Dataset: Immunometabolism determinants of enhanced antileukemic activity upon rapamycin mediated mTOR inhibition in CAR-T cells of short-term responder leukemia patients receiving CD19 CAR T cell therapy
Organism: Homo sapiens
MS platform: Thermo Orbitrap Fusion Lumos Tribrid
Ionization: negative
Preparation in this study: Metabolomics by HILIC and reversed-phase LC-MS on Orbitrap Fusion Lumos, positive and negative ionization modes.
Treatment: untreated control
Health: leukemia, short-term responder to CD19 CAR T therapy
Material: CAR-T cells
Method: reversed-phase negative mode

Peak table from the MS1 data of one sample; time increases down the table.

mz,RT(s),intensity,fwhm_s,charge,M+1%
278.125,101,8.5e4,3,-,-
497.103,101,8.2e4,5,-,-
573.357,101,7.9e4,3,-,-
464.093,101,7.9e4,3,-,-
145.014,101,7.7e4,4,-,-
347.885,101,7.7e4,4,-,-
437.064,101,7.4e4,3,-,-
166.133,101,7.3e4,4,-,-
208.143,101,7.2e4,3,-,-
214.897,101,6.9e4,4,-,-
276.971,101,6.8e4,5,-,-
135.031,102,6.4e5,4,-,-
398.189,102,5.6e5,3,1,18
187.001,102,3.9e5,5,-,-
429.118,102,3.9e5,3,1,19
232.976,102,2.5e5,4,-,-
334.987,102,2.0e5,3,-,-
174.041,102,2.0e5,3,-,-
386.844,102,1.3e5,4,-,-
180.917,102,1.2e5,5,-,-
203.014,102,9.7e4,4,-,-
228.049,102,9.4e4,4,-,-
229.953,102,8.0e4,5,-,-
269.941,102,7.8e4,3,-,-
238.154,102,7.7e4,3,-,-
342.932,102,7.6e4,3,-,-
426.093,102,7.1e4,3,-,-
171.947,102,6.2e5,5,-,-
159.860,102,6.1e5,6,-,-
127.870,102,5.5e5,20,-,-
223.918,102,5.3e5,5,-,-
178.921,102,4.4e5,5,-,-
268.978,102,3.7e5,4,-,-
259.816,102,3.5e5,10,-,-
343.982,102,3.2e5,3,1,12
228.942,102,3.0e5,5,-,-
229.972,102,2.8e5,4,-,-
187.978,102,2.6e5,4,-,-
173.963,102,2.6e5,4,-,-
313.005,102,2.6e5,3,-,-
267.944,102,2.4e5,4,-,-
234.976,102,2.0e5,4,-,-
263.009,102,1.9e5,4,-,-
211.894,102,1.8e5,5,-,-
259.872,102,1.8e5,5,-,-
225.915,102,1.8e5,5,-,-
275.889,102,1.8e5,4,-,-
384.033,102,1.7e5,5,-,-
351.927,102,1.7e5,4,-,-
269.026,102,1.6e5,4,-,-
289.926,102,1.5e5,4,-,-
411.969,102,1.4e5,3,-,-
227.973,102,1.4e5,4,-,-
258.949,102,1.4e5,4,-,-
273.901,102,1.2e5,5,-,-
241.974,102,1.2e5,3,-,-
313.052,102,1.1e5,3,-,-
401.940,102,1.1e5,3,-,-
217.012,102,1.0e5,3,-,-
369.022,102,1.0e5,5,-,-
329.945,102,1.0e5,3,-,-
258.997,102,9.4e4,4,-,-
161.857,102,9.4e4,5,-,-
218.982,102,9.2e4,5,-,-
420.917,102,9.2e4,3,-,-
339.086,102,9.2e4,3,-,-
129.867,102,9.1e4,15,-,-
320.950,102,8.9e4,3,-,-
388.841,102,8.8e4,4,-,-
234.915,102,8.8e4,5,-,-
182.917,102,8.4e4,5,-,-
357.914,102,7.9e4,4,-,-
486.924,102,7.9e4,2,-,-
307.035,102,7.7e4,3,-,-
367.942,102,7.5e4,5,-,-
176.998,102,7.3e4,23,-,-
118.933,102,7.3e4,29,-,-
487.077,102,7.2e4,3,-,-
232.914,102,7.2e4,4,-,-
420.010,102,6.8e4,5,-,-
242.979,102,6.8e4,3,-,-
147.030,103,6.0e5,5,1,6
239.913,103,4.3e5,5,-,-
196.957,103,1.9e5,6,-,-
180.921,103,1.7e5,5,-,-
155.952,103,1.7e5,3,-,-
169.900,103,1.5e5,5,-,-
129.019,103,1.3e5,5,-,-
144.960,103,1.2e5,5,-,-
169.834,103,1.1e5,10,-,-
299.955,103,1.0e5,5,-,-
189.957,103,8.8e4,5,-,-
256.822,103,7.4e4,9,-,-
258.819,103,7.4e4,9,-,-
179.928,103,7.3e4,4,-,-
114.027,104,3.0e5,2,-,-
190.950,104,8.7e4,5,-,-
359.970,104,6.5e5,3,1,13
535.139,104,1.6e5,4,-,-
504.209,104,1.3e5,3,-,-
